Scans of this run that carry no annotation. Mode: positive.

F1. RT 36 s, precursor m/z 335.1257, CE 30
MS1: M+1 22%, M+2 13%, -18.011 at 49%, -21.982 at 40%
strong (>30%): 50.2540 54.0858 56.7442 63.8000 69.6411 71.5888 85.3484 90.2024 113.0914 164.9309 178.2496

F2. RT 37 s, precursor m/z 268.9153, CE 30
strong (>30%): 104.9928
medium (5-30%): 186.9953
weak (<5%): 186.9123

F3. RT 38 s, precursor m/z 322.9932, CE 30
strong (>30%): 51.0794 54.9664 92.1014 127.0389 243.1087

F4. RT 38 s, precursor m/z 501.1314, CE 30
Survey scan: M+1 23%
strong (>30%): 64.9129 97.8665 199.9391 283.0143 296.0188 311.1131

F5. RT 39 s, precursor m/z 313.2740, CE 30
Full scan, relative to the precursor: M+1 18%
strong (>30%): 57.0709 71.0865 81.0706 88.9780 91.0550 92.1004 95.0860 95.9395 109.1018 313.2730
medium (5-30%): 87.9310

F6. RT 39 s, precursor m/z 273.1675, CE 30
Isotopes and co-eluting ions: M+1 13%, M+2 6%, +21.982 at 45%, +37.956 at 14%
strong (>30%): 273.1674
medium (5-30%): 78.9199 92.1036 123.1171 135.0988

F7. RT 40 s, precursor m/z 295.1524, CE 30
strong (>30%): 54.0379 62.1855 92.1031 92.3134 139.1928 143.8639 144.7134

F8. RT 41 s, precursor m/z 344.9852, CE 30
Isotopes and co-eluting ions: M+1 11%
strong (>30%): 104.9927
medium (5-30%): 73.0599 92.1018 136.1520 213.2099

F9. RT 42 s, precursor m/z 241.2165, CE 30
strong (>30%): 98.9760 116.9862
medium (5-30%): 71.0867 93.0148 95.0860 102.0128 134.9965 140.0023 158.0135

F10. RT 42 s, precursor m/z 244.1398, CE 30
strong (>30%): 92.1032 119.0194 142.0351 161.0660
medium (5-30%): 80.0672 92.1084 101.0089 124.0250 137.0297 160.0456 167.0871 179.0765

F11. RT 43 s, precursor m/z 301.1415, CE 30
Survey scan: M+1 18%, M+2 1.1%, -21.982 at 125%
strong (>30%): 89.0487 92.1028 180.9036 225.0592 240.2319 255.9237 301.1408

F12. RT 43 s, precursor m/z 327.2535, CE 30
strong (>30%): 74.9572 98.9850 109.1019 170.0593 194.0936

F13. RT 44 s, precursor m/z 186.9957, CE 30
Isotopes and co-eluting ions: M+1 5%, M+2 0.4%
strong (>30%): 104.9928
medium (5-30%): 60.0817 92.1043 140.9951 145.0971
weak (<5%): 98.9848

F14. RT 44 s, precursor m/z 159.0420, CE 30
strong (>30%): 98.9760 98.9847
medium (5-30%): 116.9861 118.1227 134.9969 153.9686
weak (<5%): 57.0154

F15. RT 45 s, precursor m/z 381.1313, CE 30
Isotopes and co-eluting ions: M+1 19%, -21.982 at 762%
strong (>30%): 92.1041 296.7464 381.1298
medium (5-30%): 80.0807 130.0073 245.2667

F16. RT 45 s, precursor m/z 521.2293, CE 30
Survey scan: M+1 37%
strong (>30%): 59.0612 92.1023
medium (5-30%): 72.9093 151.8917 233.8003 255.0361

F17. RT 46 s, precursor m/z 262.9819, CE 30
strong (>30%): 132.1384 164.9301
medium (5-30%): 104.9926 119.0187 142.9486 161.0655 199.9877 238.0334

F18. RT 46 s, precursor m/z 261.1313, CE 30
strong (>30%): 261.1306
medium (5-30%): 52.9699 74.0550 127.0650 130.0401

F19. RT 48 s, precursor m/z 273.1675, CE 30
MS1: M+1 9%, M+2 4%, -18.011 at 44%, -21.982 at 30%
strong (>30%): 273.1663
medium (5-30%): 52.4065 61.5810 70.6014 71.5053 80.4192 157.7286 217.2458 249.8710

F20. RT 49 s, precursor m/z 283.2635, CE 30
strong (>30%): 54.3863 93.0206 253.3582

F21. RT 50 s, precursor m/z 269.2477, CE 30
strong (>30%): 104.9929
medium (5-30%): 81.0706 81.9344
weak (<5%): 66.0604 117.9449 131.9413

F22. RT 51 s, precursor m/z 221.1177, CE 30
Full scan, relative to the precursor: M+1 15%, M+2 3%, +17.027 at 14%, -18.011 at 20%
strong (>30%): 118.1230 161.0965 165.0549 211.1824 221.1165

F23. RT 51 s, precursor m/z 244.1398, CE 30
strong (>30%): 101.0090 119.0193 142.0349 161.0660
medium (5-30%): 84.0341 151.8488 179.0767 211.0361

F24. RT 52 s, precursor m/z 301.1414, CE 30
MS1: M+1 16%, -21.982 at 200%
strong (>30%): 53.0554 64.9133 66.8949 69.9921 92.1024 99.9621 100.9811 114.0530 158.9509 180.9046 240.2328 301.1406

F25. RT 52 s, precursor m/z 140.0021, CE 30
strong (>30%): 98.9758 98.9847 111.0659 116.9862
medium (5-30%): 56.9656 74.0974 97.0502 98.0582 105.1283 112.0740 116.9720 134.9966

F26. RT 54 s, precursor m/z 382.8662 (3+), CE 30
strong (>30%): 164.9304 266.8778 284.8893
medium (5-30%): 81.0655 84.6868 89.9766 92.1026 154.8815 212.9853 302.6171 324.6705 438.3449 582.6340 614.7860

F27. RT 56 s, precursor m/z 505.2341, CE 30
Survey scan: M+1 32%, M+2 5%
strong (>30%): 59.0613
medium (5-30%): 134.0763 170.9362 217.9418 300.7865 364.9994 402.8126

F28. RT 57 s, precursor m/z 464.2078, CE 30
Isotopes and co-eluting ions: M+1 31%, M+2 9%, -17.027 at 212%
strong (>30%): 60.0133 91.0549 108.8814 128.1472 235.0978 328.6871 385.2571

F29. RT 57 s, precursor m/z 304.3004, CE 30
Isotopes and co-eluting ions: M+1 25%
strong (>30%): 91.0549 158.8299 190.0126 190.9821 194.8405 304.2997

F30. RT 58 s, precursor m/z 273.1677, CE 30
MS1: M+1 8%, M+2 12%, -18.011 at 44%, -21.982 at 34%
strong (>30%): 273.1666
medium (5-30%): 80.8853 92.1028 119.1564 184.1058 189.0282

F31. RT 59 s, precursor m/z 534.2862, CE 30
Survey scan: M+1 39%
strong (>30%): 88.1130
medium (5-30%): 88.1175 210.9723 303.0896 315.2710

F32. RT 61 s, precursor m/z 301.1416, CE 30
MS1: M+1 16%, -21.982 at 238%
strong (>30%): 92.1021 152.8094 298.2144 301.1407

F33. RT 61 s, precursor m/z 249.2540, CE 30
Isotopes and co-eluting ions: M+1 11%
strong (>30%): 118.1230 132.1384
medium (5-30%): 56.6251 56.6840 85.0622

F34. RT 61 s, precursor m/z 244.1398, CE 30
strong (>30%): 101.0089 119.0187 137.0296 142.0351 161.0659 179.0765
medium (5-30%): 92.1048 123.0807

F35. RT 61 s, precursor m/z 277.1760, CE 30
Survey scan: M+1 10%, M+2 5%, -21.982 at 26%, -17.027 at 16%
strong (>30%): 100.0764 130.0865 174.1121 277.1747
medium (5-30%): 61.0357 122.0263

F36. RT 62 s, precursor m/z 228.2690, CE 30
strong (>30%): 228.2683
medium (5-30%): 60.9996 84.9322 92.1033

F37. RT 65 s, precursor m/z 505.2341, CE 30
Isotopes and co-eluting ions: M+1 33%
strong (>30%): 59.0613
medium (5-30%): 86.4701 92.1024 106.7150 145.6479 203.7732 228.4775 257.5056

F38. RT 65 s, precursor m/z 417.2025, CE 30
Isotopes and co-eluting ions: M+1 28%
strong (>30%): 59.0613 92.1038
medium (5-30%): 51.9553 76.9956 197.9043 334.9351

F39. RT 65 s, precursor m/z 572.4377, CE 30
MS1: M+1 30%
strong (>30%): 92.1047 107.8810 135.8190 240.7772 300.0004 326.0889 409.7050 456.5308

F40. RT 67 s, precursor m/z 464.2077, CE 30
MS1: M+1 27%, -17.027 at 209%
strong (>30%): 85.0070 91.0550 270.2901 312.6723

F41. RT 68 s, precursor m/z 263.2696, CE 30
strong (>30%): 132.1384 164.9298
medium (5-30%): 92.1019 92.1071 116.9152 119.0193 136.8305 161.0654 189.9881

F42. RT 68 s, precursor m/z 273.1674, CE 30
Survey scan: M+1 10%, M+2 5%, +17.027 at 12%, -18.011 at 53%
strong (>30%): 273.1665
medium (5-30%): 61.0078 92.1032 207.9248 264.2418

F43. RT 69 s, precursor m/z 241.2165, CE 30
strong (>30%): 98.9759 116.9861 158.0125
medium (5-30%): 75.9026 92.1011 92.1062 134.9967 140.0023 225.7947 241.2173

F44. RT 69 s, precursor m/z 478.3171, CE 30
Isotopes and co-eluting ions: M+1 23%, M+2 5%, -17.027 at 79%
strong (>30%): 92.1011 135.0803 206.1538 209.1177 291.2581 428.8356

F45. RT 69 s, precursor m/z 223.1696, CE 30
strong (>30%): 149.0238
medium (5-30%): 67.0778 190.0021 205.1341

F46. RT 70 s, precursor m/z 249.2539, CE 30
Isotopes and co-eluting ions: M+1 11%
strong (>30%): 118.1227 132.1385
medium (5-30%): 71.7858 94.4573 97.1798 233.5629
weak (<5%): 54.2991 55.7994 56.1955 87.5732 200.4605

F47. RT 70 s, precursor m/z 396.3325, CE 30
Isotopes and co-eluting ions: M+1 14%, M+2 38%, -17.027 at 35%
strong (>30%): 59.1263 84.5111 89.0601 92.1031 104.6879 118.4603 119.7482 133.0856 147.7011 183.3554 215.6257

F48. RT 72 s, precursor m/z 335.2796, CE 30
strong (>30%): 82.0034 92.1022 97.0228 164.9301 170.0759 182.0098 220.0806 241.1149

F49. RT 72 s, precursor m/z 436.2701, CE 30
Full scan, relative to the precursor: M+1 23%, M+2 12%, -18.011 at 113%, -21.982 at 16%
strong (>30%): 127.0071 135.0809 193.9960 209.1176

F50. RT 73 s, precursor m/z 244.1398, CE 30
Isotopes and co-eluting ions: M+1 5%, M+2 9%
strong (>30%): 101.0090 119.0191 142.0350 161.0660 179.0765
medium (5-30%): 92.1043 137.0299 185.1440

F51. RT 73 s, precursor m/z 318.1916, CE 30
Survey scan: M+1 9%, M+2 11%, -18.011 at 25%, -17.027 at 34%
strong (>30%): 92.1031 233.9508 261.7465
medium (5-30%): 57.9403 70.1034

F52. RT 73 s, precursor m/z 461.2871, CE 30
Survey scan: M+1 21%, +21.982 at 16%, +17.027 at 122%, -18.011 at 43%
strong (>30%): 59.0613 92.1047
medium (5-30%): 62.0376 72.8850 83.0322 86.1196 192.0664 270.8218 443.2440

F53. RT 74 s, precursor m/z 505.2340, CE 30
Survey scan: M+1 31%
strong (>30%): 59.0613
medium (5-30%): 62.9726 92.1027 368.3125 413.6677 458.8322

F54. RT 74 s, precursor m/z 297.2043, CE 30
strong (>30%): 109.1012 118.0494 159.0344 204.8907 279.2298

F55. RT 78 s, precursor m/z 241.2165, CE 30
strong (>30%): 98.9760 116.9863
medium (5-30%): 92.1052 134.9960 140.0026 158.0126 199.7725 205.1602 208.1349

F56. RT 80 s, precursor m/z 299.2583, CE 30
strong (>30%): 51.5805 52.7308 52.8726 73.1994 82.4712 83.3192 85.2181 198.4423 282.9909

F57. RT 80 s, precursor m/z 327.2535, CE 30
strong (>30%): 82.9554 92.9618 98.9846 129.0544 156.8195

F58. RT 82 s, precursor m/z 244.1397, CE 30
strong (>30%): 101.0091 119.0192 142.0350 161.0661 179.0769
medium (5-30%): 80.9104 92.1007 92.1056 97.9268 116.0271 137.0300 150.8382 160.0700

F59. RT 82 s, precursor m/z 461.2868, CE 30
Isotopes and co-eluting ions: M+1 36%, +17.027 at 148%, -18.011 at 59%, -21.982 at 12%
strong (>30%): 59.0613 92.1024
medium (5-30%): 59.0270 153.0611

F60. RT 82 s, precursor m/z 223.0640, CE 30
strong (>30%): 149.0235
medium (5-30%): 65.8895 88.8967 92.1033 177.1262 213.9913

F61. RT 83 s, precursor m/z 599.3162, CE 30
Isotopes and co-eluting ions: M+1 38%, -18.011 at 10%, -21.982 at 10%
strong (>30%): 59.0612 92.1050 141.0188
medium (5-30%): 52.9357 54.0342 157.1069

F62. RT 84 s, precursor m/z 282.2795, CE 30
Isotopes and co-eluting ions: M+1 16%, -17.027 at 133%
strong (>30%): 282.2780
medium (5-30%): 62.9891 64.8865 193.1147 252.2684 264.2682

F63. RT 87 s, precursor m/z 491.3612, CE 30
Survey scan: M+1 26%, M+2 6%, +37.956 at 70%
strong (>30%): 59.0612 184.0740
medium (5-30%): 66.3274 92.1003 191.3480

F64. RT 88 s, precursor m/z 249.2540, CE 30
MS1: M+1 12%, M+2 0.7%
strong (>30%): 118.1230 132.1385
weak (<5%): 86.0972

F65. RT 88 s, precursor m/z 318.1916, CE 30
strong (>30%): 64.0337 72.8928 92.0999 92.1047 225.8481 308.7339

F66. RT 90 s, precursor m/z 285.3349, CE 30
strong (>30%): 285.3344
medium (5-30%): 88.0333 92.1042 98.0991 115.1304 209.2157

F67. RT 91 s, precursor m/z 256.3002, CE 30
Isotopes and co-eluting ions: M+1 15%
strong (>30%): 256.2997
medium (5-30%): 198.9883 222.8052 250.1393

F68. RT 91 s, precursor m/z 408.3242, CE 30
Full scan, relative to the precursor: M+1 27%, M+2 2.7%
strong (>30%): 77.9077 86.0972 92.1005 92.1058 104.1416 125.0000 184.0730 408.3226

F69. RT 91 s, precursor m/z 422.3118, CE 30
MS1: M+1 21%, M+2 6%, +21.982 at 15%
strong (>30%): 92.1019 141.1771 272.9914 299.2206 383.9327

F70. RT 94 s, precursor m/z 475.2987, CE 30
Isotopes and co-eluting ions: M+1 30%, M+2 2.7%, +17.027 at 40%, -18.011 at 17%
strong (>30%): 59.0613 251.0458 307.1086 363.1706
medium (5-30%): 92.1000 92.1053 93.9411 296.9627

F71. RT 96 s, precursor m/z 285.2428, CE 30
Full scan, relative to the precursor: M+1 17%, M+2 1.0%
strong (>30%): 57.0708 69.0707 71.0864 81.0707 85.1019 95.0862 109.1016 285.2422
medium (5-30%): 57.0345 67.0551 83.0863 97.1018 211.2055 229.2167

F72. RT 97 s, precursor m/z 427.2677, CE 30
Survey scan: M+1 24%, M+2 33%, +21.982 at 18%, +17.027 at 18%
strong (>30%): 59.0613 92.1056 156.0397 169.0471 321.8181
medium (5-30%): 81.9414

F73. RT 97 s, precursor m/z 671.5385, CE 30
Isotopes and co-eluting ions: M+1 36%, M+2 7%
strong (>30%): 59.0613
medium (5-30%): 92.1040 94.1255 249.9802 393.0160 525.0232 543.2700 657.2321

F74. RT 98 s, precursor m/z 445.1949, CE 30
strong (>30%): 59.0613 92.1034 142.9475
medium (5-30%): 54.0233 175.0455 336.3871 355.9948

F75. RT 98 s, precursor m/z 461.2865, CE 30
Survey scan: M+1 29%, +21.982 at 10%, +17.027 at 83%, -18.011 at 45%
strong (>30%): 59.0614
medium (5-30%): 65.0615 92.1046 103.9562

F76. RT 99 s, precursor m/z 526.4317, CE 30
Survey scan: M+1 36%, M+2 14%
strong (>30%): 89.0603 92.1032 133.0868 161.8512 171.0366 289.7724 381.4344

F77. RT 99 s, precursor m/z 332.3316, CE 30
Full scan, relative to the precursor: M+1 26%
strong (>30%): 91.0552 92.1027 103.0437 171.8695 185.1298 293.2654 332.3305

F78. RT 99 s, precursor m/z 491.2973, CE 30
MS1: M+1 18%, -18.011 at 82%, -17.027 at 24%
strong (>30%): 59.0613
medium (5-30%): 51.9808 102.9912 244.0277

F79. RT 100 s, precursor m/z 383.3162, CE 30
strong (>30%): 56.0507 59.0612 59.0687 63.0152 65.8946 75.0712 81.0705 92.1007 145.9267 234.8445 263.8621 272.8096

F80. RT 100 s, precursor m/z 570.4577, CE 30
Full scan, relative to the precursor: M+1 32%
strong (>30%): 89.0603 92.1029 97.8660 251.1473 252.0817 265.9819

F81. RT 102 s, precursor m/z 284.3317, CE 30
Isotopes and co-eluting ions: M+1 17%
strong (>30%): 284.3311
medium (5-30%): 158.0429

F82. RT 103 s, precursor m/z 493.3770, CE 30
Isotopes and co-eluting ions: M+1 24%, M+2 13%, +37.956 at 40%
strong (>30%): 59.0613 92.1032 184.0738
medium (5-30%): 397.9181

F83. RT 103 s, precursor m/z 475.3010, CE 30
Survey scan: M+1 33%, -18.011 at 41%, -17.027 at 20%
strong (>30%): 59.0614
medium (5-30%): 59.0639 63.9134 75.0537 81.9689 89.0992 173.0771 461.9470

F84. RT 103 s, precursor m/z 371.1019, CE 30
strong (>30%): 59.0614 73.0474 91.0579 92.1049 95.0861 147.0656 230.9612 268.2634 285.0096

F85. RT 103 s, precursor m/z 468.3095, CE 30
strong (>30%): 88.1128 89.0603 92.9615 165.0349 172.0767 240.0334

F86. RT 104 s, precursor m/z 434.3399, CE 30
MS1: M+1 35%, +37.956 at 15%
strong (>30%): 59.0612 86.0971 124.9996 178.2064 184.0726 289.2451 332.7870 339.0519 434.3383

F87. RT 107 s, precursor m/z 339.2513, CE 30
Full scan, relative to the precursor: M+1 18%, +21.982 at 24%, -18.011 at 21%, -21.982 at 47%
strong (>30%): 52.9919 92.1044 92.9733 123.1161 136.9568

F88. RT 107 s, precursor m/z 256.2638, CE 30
strong (>30%): 256.2628
medium (5-30%): 76.8133 101.1468

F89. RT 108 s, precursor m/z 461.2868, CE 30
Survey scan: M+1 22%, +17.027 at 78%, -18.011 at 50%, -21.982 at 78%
strong (>30%): 59.0613 92.1013
medium (5-30%): 92.1065 404.4230

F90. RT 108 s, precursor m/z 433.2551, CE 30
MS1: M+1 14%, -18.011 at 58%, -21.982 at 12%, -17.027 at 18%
strong (>30%): 59.0612
medium (5-30%): 57.4462 58.2107 67.4684 78.4493 82.5198 85.8722 146.8400 207.3424

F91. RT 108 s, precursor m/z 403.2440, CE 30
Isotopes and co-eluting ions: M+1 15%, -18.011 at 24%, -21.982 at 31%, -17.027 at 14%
strong (>30%): 59.0612 191.2300 283.0002
medium (5-30%): 88.1128

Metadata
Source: Homo sapiens
Acquired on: Thermo Q Exactive Orbitrap
Strain: A375
Extract: methanol
Method: positive ion mode, C18 reversed phase
Material: melanoma cells
Run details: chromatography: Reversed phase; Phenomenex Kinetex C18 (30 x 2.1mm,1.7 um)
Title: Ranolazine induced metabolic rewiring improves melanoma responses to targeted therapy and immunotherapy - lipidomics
